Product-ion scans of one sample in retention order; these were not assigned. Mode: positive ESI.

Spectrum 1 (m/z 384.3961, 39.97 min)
# TALL
323.370 366.390
# MEDIUM
367.351
# SHORT
271.317 310.301 328.403 356.404

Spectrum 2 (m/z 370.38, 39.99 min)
# TALL
352.412
# MEDIUM
355.082
# SHORT
113.060 300.322 314.326 324.381 325.369 326.386 353.384

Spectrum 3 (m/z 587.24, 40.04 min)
# TALL
569.630 570.278
# MEDIUM
211.247 250.117
# SHORT
212.259 213.266 233.116 339.851 341.037 342.087 345.080 457.220 458.232 475.371 500.491 523.733 527.400 529.505 531.520 541.404 568.475

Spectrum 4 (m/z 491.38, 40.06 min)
# TALL
473.413
# MEDIUM
435.312 455.460 474.402
# SHORT
109.085 123.130 165.188 270.211 347.243 365.327 375.423 377.379 379.361 389.411 391.429 403.354 417.476 433.470 434.417 445.464 447.507 459.344 463.463 483.101

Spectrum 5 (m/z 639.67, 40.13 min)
# TALL
326.401 327.380 583.397 621.514
# MEDIUM
314.343 353.285 547.244 565.530 579.598 584.395 604.647 622.659 623.712
# SHORT
313.372 389.449 409.286 509.371 527.466 538.558 551.348 558.554 576.630 580.607 582.009 582.770 594.653 607.625 608.526

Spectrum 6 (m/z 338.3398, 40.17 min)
# TALL
303.321 321.304
# SHORT
95.125 97.063 109.145 123.149 128.113 137.168 149.189 156.135 163.163 170.106 198.163 226.203 254.220 268.240 282.278 320.310

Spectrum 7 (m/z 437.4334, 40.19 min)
# TALL
109.099 123.093 125.138 151.136 165.160 193.188 381.287 401.411 419.392
# MEDIUM
95.087 111.107 127.077 137.134 138.130 139.113 153.130 179.154 191.156 207.182 233.282 235.226 249.214 277.265 377.290 392.299 393.425
# SHORT
221.209 359.436

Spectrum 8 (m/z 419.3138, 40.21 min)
# TALL
127.088 275.127
# MEDIUM
85.090 148.996 261.209 289.228 293.161 401.391 402.359
# SHORT
71.075 123.085 141.186 166.989 181.080 279.128 307.125 321.352 361.386 362.380 363.233 373.332 383.391

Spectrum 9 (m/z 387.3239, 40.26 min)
# TALL
201.151
# SHORT
173.119 219.133 243.204 331.210 369.332 370.383

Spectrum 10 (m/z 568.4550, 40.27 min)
# TALL
368.351
# MEDIUM
123.117 568.455
# SHORT
311.294 328.320 394.367

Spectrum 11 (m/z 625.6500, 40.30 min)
# TALL
313.364 314.347
# MEDIUM
339.308
# SHORT
569.362 607.508

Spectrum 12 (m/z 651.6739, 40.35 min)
# TALL
539.254 595.317
# MEDIUM
483.192
# SHORT
363.171 493.211 511.222 549.275 605.338

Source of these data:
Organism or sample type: Homo sapiens
Instrument: LTQ Orbitrap Velos
Method: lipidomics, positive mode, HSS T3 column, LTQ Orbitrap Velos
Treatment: mock infection
Material: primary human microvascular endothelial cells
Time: 48 h
Extract: MPLEx chloroform phase (lipids)
Title: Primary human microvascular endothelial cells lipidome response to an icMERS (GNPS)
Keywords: omics, lipidomics, MERS-CoV
Repository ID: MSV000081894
